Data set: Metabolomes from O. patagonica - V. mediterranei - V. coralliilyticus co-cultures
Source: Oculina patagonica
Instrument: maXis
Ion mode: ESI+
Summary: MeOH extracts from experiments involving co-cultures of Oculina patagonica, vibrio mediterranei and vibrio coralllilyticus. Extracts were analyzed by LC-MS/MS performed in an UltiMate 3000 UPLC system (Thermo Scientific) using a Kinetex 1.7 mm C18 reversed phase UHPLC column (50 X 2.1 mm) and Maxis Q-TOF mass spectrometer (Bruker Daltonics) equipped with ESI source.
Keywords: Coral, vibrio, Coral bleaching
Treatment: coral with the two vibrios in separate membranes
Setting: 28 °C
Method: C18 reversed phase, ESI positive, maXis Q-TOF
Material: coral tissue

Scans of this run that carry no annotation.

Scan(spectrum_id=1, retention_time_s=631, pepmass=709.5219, peakList=[(181.048, 7), (221.110, 21), (235.125, 7), (273.962, 7), (278.796, 7), (297.818, 7), (336.256, 7), (345.200, 32), (347.256, 7), (349.273, 8), (361.240, 11), (363.305, 11), (373.225, 9), (377.198, 6), (378.265, 8), (387.001, 6), (393.233, 100), (393.293, 10), (394.239, 21), (395.251, 17), (401.265, 14), (422.967, 10), (430.194, 6), (444.145, 8), (461.046, 9), (551.336, 13), (552.325, 7), (608.387, 8), (610.396, 11), (663.421, 6), (671.041, 6), (686.767, 19), (706.544, 8), (707.459, 7), (707.506, 12), (709.525, 7)])

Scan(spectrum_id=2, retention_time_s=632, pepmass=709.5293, peakList=[(173.075, 12), (175.031, 12), (217.073, 16), (229.116, 15), (259.008, 11), (263.251, 11), (266.169, 14), (273.956, 13), (296.127, 10), (325.824, 11), (331.184, 27), (345.206, 52), (349.272, 18), (363.281, 14), (365.967, 12), (383.133, 12), (393.236, 100), (394.236, 60), (395.245, 20), (401.263, 53), (440.018, 11), (440.209, 12), (450.212, 14), (466.272, 12), (481.244, 11), (483.284, 10), (495.259, 19), (496.273, 17), (544.984, 12), (591.027, 11), (670.273, 11), (706.545, 11), (706.959, 12), (707.178, 14), (707.446, 12), (709.540, 19)])

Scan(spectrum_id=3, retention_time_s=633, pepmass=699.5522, peakList=[(130.009, 12), (167.055, 13), (178.127, 13), (191.067, 19), (194.090, 15), (205.123, 14), (206.127, 10), (213.052, 10), (233.089, 12), (233.112, 52), (245.143, 11), (274.192, 12), (303.158, 10), (307.991, 15), (313.164, 12), (321.239, 10), (355.222, 100), (356.265, 9), (383.249, 16), (384.259, 9), (385.248, 9), (393.245, 22), (397.157, 11), (401.258, 11), (455.164, 14), (513.315, 10), (563.434, 12), (578.251, 13), (633.479, 19), (635.878, 12), (636.167, 9), (653.579, 19), (655.581, 10), (696.488, 10), (697.480, 11), (697.566, 9)])

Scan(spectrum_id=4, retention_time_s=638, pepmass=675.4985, peakList=[(120.055, 8), (133.983, 10), (166.100, 12), (184.894, 8), (207.092, 7), (221.112, 7), (267.891, 6), (279.144, 8), (285.819, 10), (319.049, 8), (327.224, 8), (355.888, 10), (357.101, 12), (359.021, 10), (393.235, 100), (394.241, 32), (395.242, 22), (415.212, 9), (418.158, 5), (418.197, 10), (419.934, 6), (420.218, 9), (475.147, 9), (479.205, 6), (485.029, 12), (505.987, 5), (539.053, 7), (605.393, 6), (623.262, 6), (629.435, 7), (631.366, 7), (654.415, 8), (673.561, 7), (675.507, 9)])

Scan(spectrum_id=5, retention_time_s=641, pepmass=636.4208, peakList=[(160.052, 13), (166.096, 15), (205.036, 11), (221.120, 6), (264.846, 17), (333.234, 12), (357.034, 9), (365.199, 11), (386.999, 13), (393.230, 16), (414.248, 8), (428.245, 8), (438.235, 13), (445.112, 8), (445.299, 10), (445.925, 10), (447.249, 11), (487.338, 7), (494.111, 12), (538.940, 11), (566.364, 18), (570.525, 8), (577.448, 7), (585.105, 12), (593.001, 8), (631.160, 5), (634.166, 8), (634.474, 15), (634.540, 7), (636.427, 100)])

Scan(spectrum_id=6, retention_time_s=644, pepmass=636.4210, peakList=[(103.095, 10), (184.885, 10), (191.106, 13), (202.998, 10), (205.994, 8), (207.987, 11), (216.925, 10), (226.943, 12), (258.031, 12), (263.160, 9), (275.100, 9), (297.202, 8), (304.988, 7), (317.242, 13), (332.155, 10), (379.180, 11), (396.171, 9), (396.217, 8), (418.969, 11), (422.210, 8), (438.238, 12), (439.213, 9), (469.013, 10), (483.289, 10), (499.025, 10), (501.011, 10), (565.343, 7), (568.224, 7), (574.291, 8), (624.770, 6), (632.399, 10), (632.761, 12), (633.147, 7), (633.601, 10), (634.160, 11), (636.416, 100)])

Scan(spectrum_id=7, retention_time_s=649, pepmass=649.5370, peakList=[(124.940, 10), (161.132, 11), (207.145, 10), (210.023, 15), (221.115, 100), (222.115, 7), (228.045, 10), (249.144, 48), (249.182, 8), (250.141, 7), (252.963, 10), (269.067, 7), (278.241, 9), (284.207, 7), (309.296, 12), (333.240, 10), (347.013, 15), (347.908, 7), (367.979, 7), (372.263, 9), (379.201, 9), (383.330, 9), (385.273, 8), (393.233, 13), (421.190, 6), (447.330, 12), (496.969, 11), (537.435, 9), (537.981, 8), (582.998, 8), (584.471, 6), (588.165, 8), (589.363, 11), (611.025, 11), (647.450, 22), (647.501, 10)])

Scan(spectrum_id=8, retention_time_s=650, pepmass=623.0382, peakList=[(115.960, 24), (160.945, 11), (168.002, 15), (188.008, 12), (200.949, 21), (204.976, 11), (248.976, 13), (274.934, 16), (289.938, 15), (333.966, 12), (371.963, 30), (384.263, 15), (393.975, 25), (411.993, 28), (413.979, 15), (415.974, 12), (455.999, 21), (456.983, 19), (468.162, 13), (475.987, 20), (519.993, 15), (535.275, 12), (540.009, 81), (540.997, 12), (558.006, 11), (558.635, 12), (574.372, 11), (576.814, 15), (576.924, 12), (580.972, 10), (619.390, 11), (620.379, 21), (621.358, 12), (621.415, 13), (621.478, 13), (623.035, 100)])

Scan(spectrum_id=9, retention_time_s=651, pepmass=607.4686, peakList=[(176.071, 8), (204.060, 8), (221.112, 9), (229.003, 7), (236.983, 5), (248.999, 7), (268.000, 5), (268.155, 7), (301.212, 12), (306.284, 7), (313.174, 5), (321.246, 7), (323.144, 6), (325.850, 5), (327.253, 7), (365.134, 9), (365.206, 100), (366.209, 19), (367.217, 18), (368.228, 6), (369.226, 5), (421.283, 8), (539.219, 7), (604.375, 5), (605.435, 5), (605.472, 8)])

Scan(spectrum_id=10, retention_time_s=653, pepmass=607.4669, peakList=[(188.029, 13), (226.951, 7), (236.991, 7), (268.961, 7), (322.233, 10), (323.005, 7), (346.095, 11), (353.978, 7), (355.105, 10), (360.014, 8), (361.282, 9), (365.204, 100), (366.208, 46), (368.262, 10), (368.994, 8), (390.998, 11), (393.253, 10), (416.893, 10), (469.212, 6), (471.312, 7), (481.268, 5), (539.293, 10), (541.319, 7), (590.984, 6), (593.257, 11), (604.416, 13), (605.386, 14), (605.430, 6), (605.470, 9)])

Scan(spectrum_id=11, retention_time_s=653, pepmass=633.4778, peakList=[(158.944, 12), (162.990, 11), (184.978, 10), (193.080, 12), (226.954, 12), (240.962, 15), (251.001, 12), (297.862, 10), (304.970, 13), (348.898, 9), (365.206, 100), (366.203, 63), (367.217, 8), (368.229, 10), (371.266, 8), (381.226, 15), (393.206, 9), (393.227, 10), (406.203, 9), (407.018, 8), (427.053, 10), (447.225, 10), (488.953, 9), (490.040, 10), (495.249, 9), (547.235, 10), (563.341, 9), (567.220, 14), (569.463, 11), (590.261, 12), (591.949, 7), (630.414, 5), (631.393, 5), (631.675, 14), (633.474, 86)])

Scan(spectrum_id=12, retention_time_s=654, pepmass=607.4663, peakList=[(185.058, 12), (186.893, 9), (193.030, 4), (226.954, 12), (244.075, 9), (251.012, 9), (271.125, 9), (319.057, 11), (327.233, 11), (337.162, 12), (365.205, 100), (366.211, 31), (367.208, 15), (368.237, 10), (371.040, 5), (372.775, 7), (403.273, 9), (411.205, 8), (418.983, 10), (440.951, 9), (472.957, 7), (473.400, 6), (489.286, 6), (565.980, 7), (568.999, 11), (604.413, 6)])

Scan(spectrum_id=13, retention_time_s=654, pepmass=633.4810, peakList=[(100.113, 14), (142.939, 13), (156.982, 13), (163.023, 19), (193.078, 11), (226.952, 10), (228.951, 13), (257.101, 13), (258.924, 8), (266.264, 5), (315.970, 8), (329.031, 10), (333.210, 6), (354.091, 17), (365.207, 100), (366.203, 25), (367.229, 9), (368.220, 11), (372.169, 9), (393.241, 22), (394.233, 14), (395.267, 14), (396.206, 12), (406.188, 7), (407.256, 7), (438.232, 12), (445.946, 9), (487.014, 10), (521.015, 8), (523.979, 7), (560.971, 7), (566.453, 8), (567.220, 12), (629.348, 5), (631.410, 17), (633.484, 75)])

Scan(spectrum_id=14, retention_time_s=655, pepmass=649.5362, peakList=[(138.045, 6), (149.128, 6), (158.962, 13), (172.972, 8), (176.123, 9), (177.123, 13), (180.104, 9), (193.118, 6), (221.078, 8), (221.114, 100), (222.114, 16), (229.087, 6), (230.118, 9), (274.139, 6), (291.184, 6), (320.991, 11), (333.241, 20), (351.246, 17), (361.236, 8), (374.889, 11), (377.237, 9), (395.233, 6), (415.064, 10), (439.311, 6), (444.995, 9), (447.032, 7), (481.262, 6), (513.065, 8), (524.312, 6), (534.448, 9), (581.071, 7), (587.956, 6), (646.938, 7), (647.329, 11), (647.488, 10), (647.887, 8)])

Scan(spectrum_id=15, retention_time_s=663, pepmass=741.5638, peakList=[(137.132, 9), (147.995, 14), (162.996, 18), (164.921, 8), (173.080, 12), (217.118, 19), (218.124, 10), (226.948, 12), (230.991, 9), (249.146, 20), (259.161, 7), (288.209, 8), (317.167, 8), (317.920, 8), (324.973, 10), (332.248, 15), (345.203, 100), (346.210, 17), (347.199, 8), (361.267, 11), (363.286, 15), (373.235, 10), (385.280, 12), (393.231, 8), (401.267, 29), (418.164, 10), (420.205, 9), (449.149, 8), (483.301, 8), (486.198, 8), (600.252, 10), (616.457, 13), (616.956, 11), (661.550, 8), (674.506, 7), (677.443, 7)])

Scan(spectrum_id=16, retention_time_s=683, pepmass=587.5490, peakList=[(117.959, 41), (159.117, 33), (159.143, 69), (162.071, 100), (181.943, 61), (183.826, 26), (206.895, 81), (240.992, 66), (245.102, 45), (286.985, 64), (315.166, 31), (331.065, 90), (343.219, 66), (365.056, 34), (382.002, 88), (385.181, 58), (386.266, 46), (450.028, 69), (450.314, 51), (495.276, 50), (500.285, 36), (523.318, 35), (545.253, 34), (579.736, 42), (585.469, 38)])

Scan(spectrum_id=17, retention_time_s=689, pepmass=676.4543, peakList=[(106.966, 8), (132.096, 11), (158.965, 21), (190.997, 13), (201.018, 11), (206.883, 9), (216.922, 8), (249.930, 11), (270.955, 9), (272.950, 12), (277.174, 25), (279.187, 14), (301.099, 8), (306.890, 8), (322.952, 12), (326.880, 8), (355.184, 12), (361.177, 11), (369.139, 12), (379.093, 12), (389.030, 12), (392.035, 10), (398.235, 21), (399.015, 8), (419.003, 12), (420.221, 100), (421.212, 31), (426.977, 12), (464.991, 9), (467.003, 9), (541.430, 8), (599.573, 8), (632.984, 11), (636.446, 10), (674.921, 9), (676.454, 36)])

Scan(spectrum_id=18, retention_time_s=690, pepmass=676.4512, peakList=[(149.132, 10), (151.907, 7), (162.021, 9), (163.025, 11), (180.111, 8), (214.906, 8), (249.145, 18), (249.188, 8), (256.007, 9), (259.111, 8), (269.003, 15), (274.910, 7), (275.046, 11), (277.183, 17), (309.026, 12), (361.209, 12), (376.257, 7), (386.161, 8), (394.212, 10), (398.233, 8), (420.157, 8), (420.215, 100), (422.210, 7), (453.189, 9), (464.237, 7), (467.253, 7), (469.193, 9), (486.982, 7), (539.307, 9), (559.369, 10), (588.541, 20), (606.640, 8), (607.031, 13), (609.355, 8), (614.982, 7), (615.455, 8)])

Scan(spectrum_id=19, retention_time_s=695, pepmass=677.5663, peakList=[(158.978, 14), (163.000, 13), (165.089, 17), (202.997, 22), (205.039, 16), (217.092, 16), (226.954, 13), (238.026, 12), (238.918, 14), (249.144, 26), (261.081, 16), (274.910, 14), (277.176, 49), (278.172, 14), (278.974, 24), (279.955, 14), (279.984, 12), (306.897, 17), (345.208, 16), (361.271, 23), (363.287, 15), (365.021, 11), (398.241, 26), (399.188, 14), (413.010, 15), (420.218, 100), (421.218, 19), (422.229, 13), (424.195, 21), (427.138, 14), (590.319, 12), (607.381, 11), (629.468, 11), (633.568, 13), (653.456, 13), (675.492, 12)])

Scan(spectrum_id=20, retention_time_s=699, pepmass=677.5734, peakList=[(129.992, 10), (162.018, 9), (181.099, 9), (195.141, 9), (197.115, 11), (222.976, 12), (227.986, 11), (249.144, 57), (250.108, 10), (259.969, 11), (261.147, 8), (263.170, 12), (265.955, 11), (276.010, 9), (299.099, 10), (301.209, 8), (305.110, 8), (318.246, 8), (327.982, 11), (343.220, 8), (346.991, 8), (355.116, 9), (361.275, 17), (398.233, 10), (411.173, 15), (420.220, 100), (421.219, 37), (457.129, 8), (521.841, 11), (527.033, 10), (555.175, 11), (569.253, 10), (608.429, 8), (674.269, 9), (675.443, 12), (675.498, 8)])

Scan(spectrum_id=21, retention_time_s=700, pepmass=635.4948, peakList=[(111.079, 7), (132.999, 6), (158.961, 8), (189.074, 9), (220.965, 4), (226.956, 9), (263.162, 6), (287.237, 6), (305.238, 4), (357.257, 6), (363.286, 6), (373.996, 5), (381.968, 5), (393.200, 5), (393.239, 100), (394.240, 34), (395.249, 10), (396.210, 5), (412.241, 7), (421.283, 6), (422.279, 10), (426.266, 7), (484.302, 8), (498.896, 4), (551.188, 7), (553.990, 4), (620.607, 7), (632.450, 8), (633.459, 6), (633.543, 4), (635.502, 19)])

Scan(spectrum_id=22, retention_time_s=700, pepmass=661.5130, peakList=[(226.938, 6), (255.058, 5), (257.116, 7), (273.031, 6), (274.043, 8), (301.017, 9), (339.188, 9), (365.037, 11), (372.953, 11), (376.062, 8), (378.984, 9), (392.952, 7), (393.238, 100), (394.248, 18), (395.247, 14), (407.205, 6), (421.265, 5), (422.268, 4), (428.011, 6), (429.185, 6), (430.981, 9), (446.957, 4), (455.264, 9), (458.950, 7), (465.774, 7), (511.158, 5), (514.945, 6), (591.504, 4), (592.400, 5), (597.022, 6), (659.587, 5)])

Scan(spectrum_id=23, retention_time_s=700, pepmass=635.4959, peakList=[(129.985, 5), (226.951, 10), (250.952, 4), (393.238, 100), (394.244, 11), (395.245, 15), (567.039, 4)])

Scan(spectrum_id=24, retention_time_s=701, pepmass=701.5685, peakList=[(158.968, 10), (224.071, 6), (249.149, 7), (268.956, 9), (280.994, 7), (339.286, 78), (340.283, 9), (341.293, 6), (363.270, 8), (363.302, 6), (364.282, 8), (371.258, 9), (379.276, 6), (385.274, 45), (386.273, 19), (393.165, 7), (393.237, 100), (394.254, 13), (404.995, 6), (405.073, 6), (419.065, 6), (423.121, 6), (427.312, 6), (450.267, 6), (464.988, 6), (478.063, 6), (494.080, 8), (565.169, 7), (635.393, 6), (635.501, 71), (636.437, 7), (636.513, 28), (637.485, 8), (698.417, 8), (698.953, 6), (701.577, 72)])

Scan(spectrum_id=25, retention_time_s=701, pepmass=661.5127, peakList=[(117.959, 6), (243.096, 6), (255.004, 4), (267.190, 5), (277.320, 5), (315.183, 5), (319.184, 5), (321.132, 4), (329.175, 6), (372.970, 4), (373.059, 4), (387.010, 4), (393.187, 6), (393.239, 100), (394.182, 4), (394.240, 35), (395.258, 16), (406.193, 4), (407.226, 5), (422.279, 6), (455.239, 9), (456.989, 5), (625.501, 4)])

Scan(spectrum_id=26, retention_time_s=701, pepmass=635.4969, peakList=[(393.239, 100), (394.243, 15), (395.257, 11), (396.251, 6), (635.496, 15)])

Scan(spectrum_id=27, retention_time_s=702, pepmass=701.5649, peakList=[(155.104, 5), (223.012, 5), (339.284, 47), (339.349, 4), (363.288, 4), (385.269, 20), (387.290, 6), (393.239, 100), (394.238, 12), (396.200, 4), (553.062, 4), (563.007, 4), (635.498, 55), (636.422, 10), (636.504, 16), (663.005, 5), (698.450, 12), (698.958, 5), (701.569, 42)])

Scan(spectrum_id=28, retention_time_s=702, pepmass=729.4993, peakList=[(115.962, 7), (140.068, 5), (172.978, 12), (175.032, 9), (188.026, 7), (268.860, 5), (282.026, 6), (326.046, 6), (346.974, 7), (393.238, 100), (394.245, 35), (395.244, 19), (396.984, 9), (411.011, 8), (413.003, 5), (431.051, 6), (433.248, 5), (470.190, 6), (495.409, 7), (497.029, 5), (500.122, 5), (515.269, 5), (605.451, 5), (661.383, 6), (661.510, 83), (662.522, 26), (663.513, 8), (665.012, 5), (666.842, 6), (670.372, 7), (685.491, 6), (686.437, 18), (709.416, 6), (727.409, 7), (727.453, 6), (727.966, 7)])

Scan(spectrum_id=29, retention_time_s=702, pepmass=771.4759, peakList=[(119.088, 7), (161.019, 12), (226.951, 5), (254.987, 6), (333.136, 8), (371.267, 5), (385.261, 7), (393.239, 100), (394.217, 5), (395.184, 10), (395.256, 7), (396.230, 6), (396.283, 10), (397.135, 8), (398.240, 5), (436.138, 5), (438.895, 6), (448.198, 6), (458.092, 9), (466.359, 5), (478.984, 5), (511.160, 6), (565.353, 8), (567.226, 5), (615.301, 10), (635.499, 93), (636.435, 19), (636.497, 63), (637.496, 6), (639.951, 4), (661.525, 10), (701.592, 6), (702.570, 6), (706.976, 5), (728.994, 5), (746.019, 5)])

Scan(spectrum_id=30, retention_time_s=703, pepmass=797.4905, peakList=[(266.017, 11), (321.124, 16), (336.078, 11), (348.997, 8), (358.954, 13), (371.183, 17), (371.259, 14), (375.936, 10), (393.237, 93), (394.254, 64), (395.240, 15), (396.210, 16), (455.019, 11), (467.394, 10), (507.987, 10), (524.043, 10), (525.167, 15), (579.200, 15), (596.973, 10), (607.052, 12), (651.470, 11), (660.667, 8), (661.507, 100), (662.515, 38), (662.574, 12), (662.711, 7), (662.939, 10), (663.505, 19), (663.537, 19), (664.330, 13), (687.111, 15), (756.027, 8), (793.507, 14), (793.590, 13), (794.130, 8), (795.355, 41)])

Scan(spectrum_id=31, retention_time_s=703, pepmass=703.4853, peakList=[(158.959, 5), (339.286, 22), (340.287, 7), (385.265, 7), (393.236, 100), (394.235, 10), (395.253, 10), (635.498, 48), (636.499, 24), (637.525, 4), (701.571, 26)])

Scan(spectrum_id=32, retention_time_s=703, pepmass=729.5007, peakList=[(133.974, 6), (148.003, 8), (199.016, 11), (225.039, 6), (306.044, 7), (313.249, 8), (320.996, 6), (351.008, 9), (365.312, 6), (385.274, 5), (391.010, 11), (393.238, 93), (394.248, 26), (394.740, 7), (395.251, 22), (401.224, 7), (432.220, 6), (434.244, 8), (446.183, 6), (448.212, 11), (449.202, 6), (457.076, 10), (472.194, 7), (499.285, 7), (511.154, 6), (519.264, 8), (636.521, 6), (661.515, 100), (661.600, 7), (662.514, 37), (662.625, 7), (663.504, 6), (689.951, 9), (725.490, 11), (727.378, 9), (727.485, 9)])

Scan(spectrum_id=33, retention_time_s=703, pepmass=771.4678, peakList=[(106.968, 17), (191.010, 15), (226.942, 20), (301.031, 14), (310.183, 17), (319.047, 14), (323.985, 17), (343.075, 16), (347.008, 10), (347.033, 12), (348.344, 13), (372.181, 21), (393.236, 100), (393.327, 19), (394.238, 31), (395.199, 15), (395.252, 13), (409.254, 19), (413.043, 11), (429.234, 13), (464.244, 12), (467.330, 11), (469.038, 11), (592.977, 15), (623.001, 12), (632.368, 17), (635.505, 91), (636.395, 16), (636.499, 66), (637.502, 13), (702.958, 11), (703.003, 13), (703.482, 11), (705.039, 10), (715.050, 12), (769.522, 12)])

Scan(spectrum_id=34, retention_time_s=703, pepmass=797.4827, peakList=[(184.997, 8), (210.114, 7), (218.914, 7), (226.951, 8), (335.412, 7), (355.081, 7), (377.915, 6), (379.003, 8), (392.478, 5), (393.237, 88), (394.247, 16), (395.244, 15), (396.261, 6), (425.258, 8), (427.170, 13), (429.197, 8), (481.029, 8), (614.205, 8), (635.512, 5), (636.502, 16), (661.515, 100), (662.527, 36), (662.594, 12), (663.534, 17), (676.386, 10), (714.057, 8), (722.942, 7), (730.481, 10), (733.938, 7), (758.986, 6), (762.536, 8), (793.529, 11), (795.351, 7), (795.465, 10), (795.549, 6), (797.489, 7)])

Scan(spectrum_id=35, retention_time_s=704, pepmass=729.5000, peakList=[(140.006, 5), (158.960, 5), (207.998, 6), (211.988, 7), (233.960, 7), (238.018, 5), (282.056, 7), (347.271, 8), (350.986, 6), (365.304, 4), (371.246, 5), (377.300, 5), (381.193, 4), (386.974, 7), (393.161, 11), (393.238, 100), (394.241, 22), (394.899, 7), (395.236, 5), (397.256, 5), (405.976, 5), (419.000, 6), (432.027, 5), (433.223, 6), (433.260, 7), (438.990, 7), (448.156, 5), (500.111, 5), (659.450, 4), (661.020, 5), (661.513, 43), (662.437, 6), (662.521, 25), (663.436, 6), (663.528, 12), (727.523, 5)])

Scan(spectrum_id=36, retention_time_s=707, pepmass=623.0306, peakList=[(98.062, 39), (177.169, 39), (184.887, 28), (226.958, 25), (253.884, 23), (266.926, 30), (266.983, 24), (289.944, 12), (291.122, 19), (306.939, 19), (318.987, 22), (372.941, 26), (376.019, 28), (397.005, 18), (416.958, 25), (455.977, 19), (457.965, 24), (469.207, 20), (473.275, 12), (474.327, 12), (476.983, 27), (477.932, 18), (477.986, 82), (486.961, 18), (498.008, 31), (540.002, 96), (558.005, 27), (575.361, 26), (577.495, 12), (590.468, 13), (602.028, 24), (613.310, 12), (619.493, 16), (620.386, 29), (621.404, 76), (623.025, 100)])

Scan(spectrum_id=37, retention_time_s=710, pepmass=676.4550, peakList=[(178.858, 8), (184.941, 11), (200.028, 7), (205.026, 7), (206.091, 8), (222.976, 10), (259.003, 7), (300.680, 9), (306.891, 7), (337.958, 8), (364.121, 8), (373.009, 6), (377.315, 12), (382.734, 10), (384.212, 7), (399.217, 10), (404.960, 6), (405.028, 6), (420.211, 100), (421.214, 19), (423.229, 11), (430.997, 8), (539.021, 6), (561.965, 7), (563.195, 8), (588.544, 9), (597.391, 10), (604.366, 8), (606.389, 6), (607.275, 7), (607.412, 7), (608.414, 13), (611.418, 7), (616.445, 21), (636.986, 12), (674.425, 8)])

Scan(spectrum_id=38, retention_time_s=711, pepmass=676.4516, peakList=[(158.965, 9), (162.021, 9), (169.004, 9), (187.141, 5), (217.097, 8), (263.184, 5), (268.949, 9), (272.971, 9), (283.015, 6), (286.996, 8), (311.167, 9), (313.099, 6), (336.038, 6), (346.046, 5), (357.020, 4), (368.278, 8), (384.834, 8), (385.263, 5), (399.235, 4), (408.046, 8), (420.214, 100), (421.221, 19), (422.208, 12), (457.024, 8), (473.122, 8), (473.950, 8), (489.277, 8), (531.441, 6), (561.436, 5), (566.848, 4), (600.552, 8), (606.389, 6), (607.419, 9), (608.393, 7), (611.053, 5), (676.450, 48)])

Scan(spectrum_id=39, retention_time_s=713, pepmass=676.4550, peakList=[(158.970, 18), (162.049, 13), (163.014, 16), (166.947, 12), (214.993, 18), (217.089, 22), (222.917, 11), (226.947, 20), (230.078, 14), (255.058, 12), (338.975, 10), (388.311, 11), (398.998, 9), (420.210, 100), (420.829, 8), (421.199, 16), (422.227, 15), (463.259, 11), (471.005, 25), (471.340, 9), (474.318, 9), (479.991, 9), (516.141, 9), (544.963, 10), (552.748, 18), (606.421, 13), (607.420, 12), (613.058, 13), (614.438, 15), (615.486, 19), (616.466, 19), (632.182, 14), (637.023, 14), (640.414, 14), (674.487, 13), (676.458, 68)])

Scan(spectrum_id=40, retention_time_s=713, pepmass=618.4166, peakList=[(129.989, 26), (173.079, 38), (205.943, 19), (206.913, 33), (208.946, 39), (218.045, 13), (222.979, 30), (228.910, 25), (261.996, 40), (286.982, 26), (317.105, 32), (322.215, 20), (336.833, 20), (345.248, 24), (346.985, 37), (373.109, 32), (400.974, 13), (413.971, 21), (415.975, 29), (417.115, 28), (455.251, 47), (466.132, 23), (483.018, 25), (556.981, 21), (558.023, 22), (558.512, 14), (575.060, 32), (576.950, 22), (578.987, 24), (601.296, 26), (615.581, 24), (616.574, 26), (618.414, 100)])
